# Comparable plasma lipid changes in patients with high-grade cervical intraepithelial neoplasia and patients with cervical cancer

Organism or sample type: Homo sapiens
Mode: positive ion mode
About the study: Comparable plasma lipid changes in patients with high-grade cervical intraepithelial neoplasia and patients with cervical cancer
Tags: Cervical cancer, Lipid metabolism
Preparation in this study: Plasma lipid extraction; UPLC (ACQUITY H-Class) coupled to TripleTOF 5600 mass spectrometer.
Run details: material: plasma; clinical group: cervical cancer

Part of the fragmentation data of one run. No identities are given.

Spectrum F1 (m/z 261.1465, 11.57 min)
98.9787[999] 119.0294[999] 131.1057[999] 144.0856[999] 145.1067[999] 151.1456[999] 157.0454[999] 178.0635[999] 197.1324[999] 200.9676[999]

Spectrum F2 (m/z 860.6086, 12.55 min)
797.5411[40] 802.6166[40] 860.5992[999] 860.6075[566]

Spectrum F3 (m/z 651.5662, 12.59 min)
59.0602[168] 59.0678[168] 59.0797[54] 60.0656[54] 470.7926[54] 485.8220[54] 490.0853[54] 651.5577[608] 651.5649[999] 651.5757[722]

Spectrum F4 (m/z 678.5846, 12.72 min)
58.8875[38] 59.0601[76] 59.0644[118] 59.0687[156] 676.4440[76] 678.5807[999]

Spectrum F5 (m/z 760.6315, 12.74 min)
760.5673[354] 760.5789[999] 760.5945[815] 760.6101[621] 760.6179[509] 760.6257[819] 760.6413[863] 760.6530[601] 760.6608[504] 760.6685[296]

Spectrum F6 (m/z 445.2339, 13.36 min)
59.0600[236] 59.0676[120] 341.0100[77] 428.3681[77] 429.0820[77] 445.2314[717] 445.2374[999]

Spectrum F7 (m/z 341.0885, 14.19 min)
239.0875[69] 280.9349[69] 341.0862[999] 341.0914[885]

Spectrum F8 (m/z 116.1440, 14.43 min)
72.0809[6] 74.0980[124] 116.1441[999]

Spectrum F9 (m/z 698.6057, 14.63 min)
367.3239[285] 367.3320[411] 367.3374[569] 369.3386[517] 369.3440[900] 369.3576[900] 369.3657[288] 647.5665[346] 698.6042[999] 698.6118[517]

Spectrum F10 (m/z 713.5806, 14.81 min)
178.1651[40] 713.5775[999] 713.5851[500]

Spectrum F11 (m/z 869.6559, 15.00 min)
869.6269[516] 869.6394[374] 869.6519[816] 869.6602[667] 869.6727[999] 869.6894[484] 869.7019[328] 869.7102[297] 869.7186[332] 869.7269[335]

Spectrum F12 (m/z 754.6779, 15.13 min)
59.0589[74] 59.0633[74] 754.6725[999] 754.6842[498]

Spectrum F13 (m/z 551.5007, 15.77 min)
59.0677[37] 551.4972[911] 551.5038[999]

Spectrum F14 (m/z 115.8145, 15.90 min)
72.0834[44] 74.0982[999] 74.1043[174]

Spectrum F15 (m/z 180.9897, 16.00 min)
122.9689[673] 122.9783[673] 139.9936[890] 139.9969[782] 140.0036[673] 163.9630[434] 163.9739[434] 163.9992[673] 180.9900[999]

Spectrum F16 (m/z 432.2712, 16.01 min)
154.1164[337] 154.1199[445] 154.1286[217] 301.1332[109] 415.2562[109] 416.7576[54] 432.2731[999]

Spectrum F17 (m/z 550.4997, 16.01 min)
550.1854[369] 550.2119[307] 550.3743[261] 550.4075[261] 550.4207[261] 550.6130[738] 550.6229[938] 550.6329[830] 550.6395[999] 550.6495[415]

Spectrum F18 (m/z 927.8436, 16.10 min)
95.8879[50] 537.3947[156] 927.8372[842] 927.8501[999]

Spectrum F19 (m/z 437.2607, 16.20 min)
181.0202[195] 377.1233[337] 377.1371[259] 377.1947[195] 379.2087[195] 437.2568[999] 437.2656[999]

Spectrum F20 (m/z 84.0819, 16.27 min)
83.9814[46] 84.0500[46] 84.0578[97] 84.0785[522] 84.0811[999] 84.0850[906]

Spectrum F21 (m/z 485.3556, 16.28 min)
59.0634[467] 485.3550[999]

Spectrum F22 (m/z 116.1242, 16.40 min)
72.0845[44] 74.0993[999]

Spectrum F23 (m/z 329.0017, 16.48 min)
98.9839[263] 174.9865[263] 174.9921[263] 174.9958[211] 176.9939[160] 250.9966[160] 252.9973[314] 329.0041[999]

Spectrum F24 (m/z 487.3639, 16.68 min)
429.2602[402] 429.2690[792] 429.2748[467] 429.2836[467] 487.3604[999] 487.3697[726]

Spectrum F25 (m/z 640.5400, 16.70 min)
623.5189[163] 640.5363[999] 640.5471[717]

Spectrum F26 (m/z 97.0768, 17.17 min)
55.0562[29] 56.0524[58] 56.0609[29] 68.0623[29] 70.0701[29] 79.0590[29] 80.0520[29] 97.0729[445] 97.0771[999]

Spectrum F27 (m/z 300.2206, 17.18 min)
88.1120[70] 89.0682[70] 133.0862[70] 177.1103[70] 242.0389[70] 283.1697[569] 283.1744[999] 283.1816[430] 300.2163[143] 300.2236[143]

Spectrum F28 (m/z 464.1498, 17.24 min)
431.0775[391] 447.1028[445] 447.1087[717] 447.1177[999] 447.1266[554] 447.1326[445] 464.1477[771]

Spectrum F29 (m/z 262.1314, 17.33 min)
83.0209[21] 98.9882[21] 104.0198[21] 104.9890[21] 107.9719[21] 111.0799[21] 262.1279[999] 262.1302[476] 262.1325[500] 262.1348[520]

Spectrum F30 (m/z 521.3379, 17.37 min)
179.0202[72] 463.2750[257] 463.2871[999] 463.2993[775] 463.3114[369] 505.0962[72] 521.3334[221] 521.3431[333]

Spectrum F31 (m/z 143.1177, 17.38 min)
59.0588[98] 84.0796[98] 84.0835[152] 84.0874[152] 101.1035[152] 101.1078[152] 101.1106[299] 102.0933[98] 143.1165[999] 143.1198[700]

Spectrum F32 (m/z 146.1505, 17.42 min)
58.0696[85] 62.0626[85] 67.9273[42] 69.0310[42] 86.0960[85] 86.0999[85] 100.1131[85] 100.1159[132] 104.9918[85] 146.1497[999]

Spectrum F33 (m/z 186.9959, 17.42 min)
88.0260[398] 104.9904[202] 104.9947[202] 145.0977[333] 169.9598[333] 169.9635[666] 169.9672[999] 169.9709[464] 186.9939[868] 186.9997[333]

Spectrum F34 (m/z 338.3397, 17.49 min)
59.0610[910] 59.0653[999] 60.0642[178] 60.0839[178] 321.2133[178] 338.3358[366] 338.3410[732]

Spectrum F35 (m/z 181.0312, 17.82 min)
122.9685[525] 122.9717[474] 139.9648[263] 139.9949[525] 139.9983[999] 163.9681[422] 163.9970[422] 181.0276[963] 181.0314[906] 181.0352[690]

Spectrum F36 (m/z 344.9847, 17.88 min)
104.9963[168] 240.9481[109] 262.9639[223] 262.9799[500] 262.9845[445] 262.9891[277] 263.0097[168] 263.0166[277] 344.9828[999]

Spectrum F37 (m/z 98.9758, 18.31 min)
54.9714[25] 54.9851[105] 54.9893[130] 54.9955[79] 58.0718[51] 80.9726[51] 97.0007[51] 98.9755[787] 98.9783[999]

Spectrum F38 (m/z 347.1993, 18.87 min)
84.0759[59] 240.8842[137] 302.8858[137] 302.9719[137] 303.0112[137] 330.0091[59] 330.2401[59] 330.3531[59] 347.2007[999]

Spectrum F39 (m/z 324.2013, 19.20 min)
149.0197[370] 205.0802[370] 223.1012[259] 238.9126[259] 279.1519[888] 279.1590[999] 279.1685[629] 307.1747[370] 307.2341[259] 307.2638[259]

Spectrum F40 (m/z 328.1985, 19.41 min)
98.9870[322] 174.9921[999] 175.9954[322] 252.0001[645] 279.2248[322] 283.1744[322] 283.1791[483] 311.1715[322] 311.2662[645]

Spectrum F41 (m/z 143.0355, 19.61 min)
82.9979[756] 83.0056[488] 84.0775[488] 97.1011[488] 101.0088[999] 101.0116[756] 101.1039[488] 101.1110[756] 102.0909[488] 125.0285[488]
